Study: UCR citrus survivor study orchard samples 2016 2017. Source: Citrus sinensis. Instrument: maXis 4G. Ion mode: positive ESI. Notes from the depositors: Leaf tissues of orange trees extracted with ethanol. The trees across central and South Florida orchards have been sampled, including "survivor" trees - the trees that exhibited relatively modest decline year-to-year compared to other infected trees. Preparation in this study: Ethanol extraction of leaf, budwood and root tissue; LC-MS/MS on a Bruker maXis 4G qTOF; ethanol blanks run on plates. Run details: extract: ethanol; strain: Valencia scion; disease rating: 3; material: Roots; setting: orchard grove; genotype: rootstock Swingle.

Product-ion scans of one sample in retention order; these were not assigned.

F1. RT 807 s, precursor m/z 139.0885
Peak m/z,int
80.945,19
84.054,10
96.058,14
96.895,9
98.069,6
100.047,14
100.069,9
110.075,19
110.097,13
111.084,11
111.100,8
119.936,12
121.077,12
122.073,14
123.943,14
139.088,100

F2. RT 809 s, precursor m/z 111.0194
Peak m/z,int
78.997,3
88.005,33
88.066,4
97.008,100
98.008,15
100.013,12
101.871,4
106.013,29
109.020,13
111.018,11

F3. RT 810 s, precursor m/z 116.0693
Peak m/z,int
102.939,7
116.069,100

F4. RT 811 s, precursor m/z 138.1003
Peak m/z,int
75.004,7
95.060,6
96.025,6
97.052,4
120.967,4
138.101,100

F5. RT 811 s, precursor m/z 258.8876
Peak m/z,int
81.073,61
90.974,61
116.956,26
167.983,26
172.084,33
174.086,20
201.924,31
213.044,37
216.073,37
217.050,50
217.120,22
218.085,52
218.176,67
229.047,81
240.089,46
243.066,100
257.252,41

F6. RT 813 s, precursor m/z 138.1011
Peak m/z,int
96.048,10
105.040,11
116.969,20
118.972,11
120.957,9
122.051,11
138.104,100

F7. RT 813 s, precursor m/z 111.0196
Peak m/z,int
78.998,20
87.000,5
88.002,22
89.000,9
97.010,100
97.991,10
98.007,19
99.006,7
100.003,7
101.006,11
106.014,83
107.011,6
109.019,11
109.046,7
111.019,15

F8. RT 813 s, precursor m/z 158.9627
Peak m/z,int
90.975,100
100.070,17
114.089,9
116.045,16
137.958,13

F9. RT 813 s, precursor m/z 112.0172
Peak m/z,int
78.997,9
83.058,7
88.003,27
89.003,11
96.939,6
97.009,100
98.007,44
100.013,8
102.960,6
106.015,65
107.013,24
107.117,4
109.018,33
110.017,9
112.018,7

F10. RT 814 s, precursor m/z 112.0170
Peak m/z,int
78.998,18
88.003,31
89.005,6
93.957,3
97.009,81
97.046,5
98.006,32
98.031,6
99.003,7
100.012,11
100.880,6
101.011,9
106.015,100
107.014,23
109.016,16
110.015,18
110.119,5
112.018,17

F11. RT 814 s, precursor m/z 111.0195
Peak m/z,int
80.997,10
88.004,21
96.943,4
97.009,100
98.007,33
100.023,10
105.119,8
106.014,73
109.021,34
111.019,9

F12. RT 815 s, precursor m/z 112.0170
Peak m/z,int
88.001,17
89.001,5
94.025,5
97.008,100
98.007,32
102.009,5
103.124,6
104.016,5
106.013,60
107.010,12
109.018,10
112.014,3

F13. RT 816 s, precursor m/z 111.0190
Peak m/z,int
79.001,10
88.005,29
92.903,6
92.993,9
97.009,100
98.007,39
98.949,4
99.038,8
100.012,19
101.011,7
102.941,7
106.014,89
106.142,3
107.011,18
109.018,35
109.080,8
111.021,48

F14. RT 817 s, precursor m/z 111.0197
Peak m/z,int
83.048,5
88.003,33
89.005,16
93.043,7
96.009,10
96.948,9
97.009,100
97.066,6
98.007,14
99.005,6
100.015,10
101.088,5
106.015,58
109.017,31
111.019,32

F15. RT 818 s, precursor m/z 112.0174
Peak m/z,int
88.004,49
89.002,14
94.038,5
97.009,100
98.005,25
100.012,13
101.012,8
106.017,62
106.076,3
106.144,4
107.011,29
108.011,8
109.019,24
110.012,8

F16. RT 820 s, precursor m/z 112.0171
Peak m/z,int
79.001,10
84.946,7
88.007,22
97.010,100
98.003,20
99.019,7
101.008,20
106.012,93
107.012,35
109.014,8
110.016,28
112.017,27

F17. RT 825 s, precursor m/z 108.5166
Peak m/z,int
93.045,100

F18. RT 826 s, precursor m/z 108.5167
Peak m/z,int
88.003,100

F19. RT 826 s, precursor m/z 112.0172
Peak m/z,int
85.034,4
88.005,29
89.001,6
97.009,100
98.005,16
99.108,4
100.897,9
101.014,3
102.955,4
106.015,25
107.010,12
109.018,37

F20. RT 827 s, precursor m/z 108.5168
Peak m/z,int
85.057,100

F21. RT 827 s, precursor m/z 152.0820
Peak m/z,int
110.034,8
111.087,12
112.085,11
125.105,8
135.090,20
152.083,100

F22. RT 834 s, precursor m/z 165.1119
Peak m/z,int
79.056,8
83.060,15
109.100,6
123.092,6
124.081,18
125.058,8
125.082,8
138.979,6
146.068,7
147.089,9
148.087,7
149.077,6
150.067,6
165.110,100

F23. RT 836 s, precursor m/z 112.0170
Peak m/z,int
78.998,9
83.995,8
88.004,35
89.002,10
97.010,100
98.007,59
101.011,6
106.015,37
107.012,25
107.950,8
108.011,7
109.018,18
110.016,10

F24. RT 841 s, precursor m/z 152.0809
Peak m/z,int
82.943,34
95.085,16
110.070,21
111.056,21
111.091,13
112.087,14
124.076,9
134.068,17
152.083,100

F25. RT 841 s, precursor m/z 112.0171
Peak m/z,int
86.052,2
88.003,25
88.996,6
97.009,100
98.006,22
100.011,6
106.014,37
107.014,5
109.018,13
109.992,4
110.017,9

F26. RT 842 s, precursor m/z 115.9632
Peak m/z,int
92.945,57
109.970,43
115.965,100

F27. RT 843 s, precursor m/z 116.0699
Peak m/z,int
92.951,9
116.069,100

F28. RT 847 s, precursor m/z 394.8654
Peak m/z,int
90.975,49
107.971,9
152.054,8
158.963,41
176.978,11
190.898,13
216.921,18
221.985,10
226.952,100
269.133,9
331.890,14
353.172,9
370.850,10
374.977,9
378.218,14
379.225,11
393.212,40
393.296,9

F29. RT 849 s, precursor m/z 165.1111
Peak m/z,int
113.002,7
121.966,10
123.052,5
123.071,4
124.087,16
125.079,11
147.066,6
147.091,7
148.087,13
163.168,5
165.113,100

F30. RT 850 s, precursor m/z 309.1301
Peak m/z,int
80.949,14
90.968,13
115.962,13
140.903,6
150.996,7
158.964,13
181.049,7
182.893,6
188.985,6
226.093,10
240.963,8
262.862,7
264.151,7
270.278,5
306.998,6
307.162,8
307.201,7
309.131,100

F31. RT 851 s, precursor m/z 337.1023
Peak m/z,int
80.023,11
83.086,11
90.978,11
97.101,14
107.899,10
107.963,13
108.115,12
150.927,10
190.886,10
190.904,9
207.965,11
208.886,12
226.956,9
252.877,9
288.110,13
335.170,9
335.222,10
337.106,100

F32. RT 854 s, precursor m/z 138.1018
Peak m/z,int
80.947,6
97.074,6
105.041,5
116.969,10
118.975,6
122.079,5
138.099,100

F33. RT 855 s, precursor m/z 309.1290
Peak m/z,int
80.943,5
90.977,9
109.099,14
125.133,8
140.902,8
155.999,9
158.958,14
174.050,7
175.004,5
228.113,7
240.964,5
242.845,8
250.133,7
254.711,14
307.193,7
309.129,100

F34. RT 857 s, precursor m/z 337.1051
Peak m/z,int
107.964,11
140.958,8
158.957,11
171.031,9
182.009,8
189.086,9
218.119,9
235.241,8
243.064,9
268.860,9
269.854,10
271.092,8
315.248,9
324.238,13
324.761,14
325.248,11
334.993,10
337.103,100

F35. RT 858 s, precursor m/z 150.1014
Peak m/z,int
80.947,29
108.066,11
110.061,17
110.091,5
122.075,7
124.092,10
133.081,10
133.971,11
134.074,8
135.083,8
150.103,100

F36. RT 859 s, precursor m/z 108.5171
Peak m/z,int
95.062,89
97.008,100

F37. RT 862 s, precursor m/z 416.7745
Peak m/z,int
80.947,100
90.976,23
132.988,13
135.003,10
182.872,10
191.907,11
192.908,9
216.929,10
234.979,12
238.901,12
248.854,14
294.938,8
319.054,11
324.985,11
356.979,8
370.017,8
375.121,10
382.766,10

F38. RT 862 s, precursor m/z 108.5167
Peak m/z,int
88.005,100
98.946,88

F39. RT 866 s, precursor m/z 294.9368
Peak m/z,int
82.943,5
90.976,37
111.112,12
115.964,6
158.963,100
160.038,5
160.917,8
163.209,4
166.190,11
175.123,6
176.089,4
200.863,6
208.891,5
226.900,9
226.949,80
246.957,6
271.972,5
293.134,5

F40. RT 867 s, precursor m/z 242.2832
Peak m/z,int
144.082,10
146.091,9
153.067,7
184.881,5
189.052,5
202.101,6
210.088,8
225.124,7
242.287,100

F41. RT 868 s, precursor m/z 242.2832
Peak m/z,int
85.101,8
114.960,7
133.973,7
148.089,8
151.150,12
161.965,4
172.981,11
176.071,7
176.977,10
179.978,8
184.088,8
187.124,11
190.995,7
198.966,11
202.098,4
220.875,9
225.093,10
242.287,100

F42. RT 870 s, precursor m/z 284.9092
Peak m/z,int
80.948,69
189.163,20
210.884,9
215.879,6
216.083,11
216.924,100
218.914,16
227.163,16
228.122,8
228.877,8
234.893,13
240.148,9
240.266,10
242.892,12
246.121,12
261.895,15
279.905,9
281.911,8

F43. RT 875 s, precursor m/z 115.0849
Peak m/z,int
103.009,7
115.086,100

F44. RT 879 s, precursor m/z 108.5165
Peak m/z,int
88.006,23
96.008,32
98.011,100
98.940,26
100.013,27
106.016,30
107.011,47

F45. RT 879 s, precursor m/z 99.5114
Peak m/z,int
74.936,5
78.954,5
88.004,24
89.002,4
97.009,100
98.006,11

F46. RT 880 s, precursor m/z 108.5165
Peak m/z,int
74.936,3
78.989,4
84.005,5
86.003,5
87.003,30
87.116,3
88.890,4
95.011,9
96.009,18
96.964,5
97.012,7
98.012,100
99.013,5
99.942,4
100.009,4
106.014,8

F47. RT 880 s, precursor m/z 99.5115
Peak m/z,int
87.003,6
88.004,31
96.008,7
97.009,100
98.006,12

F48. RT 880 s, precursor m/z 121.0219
Peak m/z,int
78.931,24
80.927,43
84.957,11
88.000,58
88.023,100
96.939,21
96.993,24
97.012,35
97.122,21
107.010,32
111.039,63
112.018,32
112.964,47
114.947,29
115.962,15
116.954,22
117.958,38
118.967,87

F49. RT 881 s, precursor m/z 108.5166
Peak m/z,int
87.003,88
87.102,5
94.879,4
95.024,6
96.009,78
97.008,6
98.013,100
98.951,6
99.944,6
104.007,8
104.018,6
104.034,5
104.996,7
105.014,4
105.137,4
106.015,9

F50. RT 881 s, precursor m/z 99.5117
Peak m/z,int
74.938,7
77.999,2
78.998,4
87.004,23
88.003,34
88.021,7
89.001,8
96.008,19
97.009,100
98.007,18

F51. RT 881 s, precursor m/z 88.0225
Peak m/z,int
86.007,100

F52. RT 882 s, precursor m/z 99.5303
Peak m/z,int
74.937,6
77.999,4
78.995,6
79.016,3
87.004,76
88.005,12
88.020,6
88.949,4
89.001,4
90.948,3
96.009,43
97.009,100
98.007,19

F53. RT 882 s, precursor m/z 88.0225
Peak m/z,int
77.999,33
86.007,90
86.504,100

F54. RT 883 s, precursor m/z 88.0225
Peak m/z,int
77.999,25
85.988,25
86.006,100
88.019,20

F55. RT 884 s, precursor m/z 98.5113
Peak m/z,int
77.997,7
79.000,5
86.007,5
87.003,90
88.003,5
95.010,8
96.008,100
96.040,3
97.009,13

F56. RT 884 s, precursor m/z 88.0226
Peak m/z,int
77.998,53
79.016,34
86.006,100

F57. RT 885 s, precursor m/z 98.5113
Peak m/z,int
80.997,3
86.007,6
87.004,100
88.012,2
88.118,3
90.948,3
95.011,6
96.009,93
97.009,5

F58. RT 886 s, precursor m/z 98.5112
Peak m/z,int
77.997,3
79.018,2
86.008,3
87.004,77
88.023,3
90.009,2
90.949,2
95.011,8
95.027,3
96.008,100
96.078,3
97.010,7

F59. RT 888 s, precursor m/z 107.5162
Peak m/z,int
74.975,17
86.004,44
95.010,100
96.012,50
97.996,25
105.012,20

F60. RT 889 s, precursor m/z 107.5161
Peak m/z,int
77.000,23
86.005,100
86.027,15
86.088,19
87.005,23
93.010,15
95.012,64
97.009,13
98.012,32
104.032,17
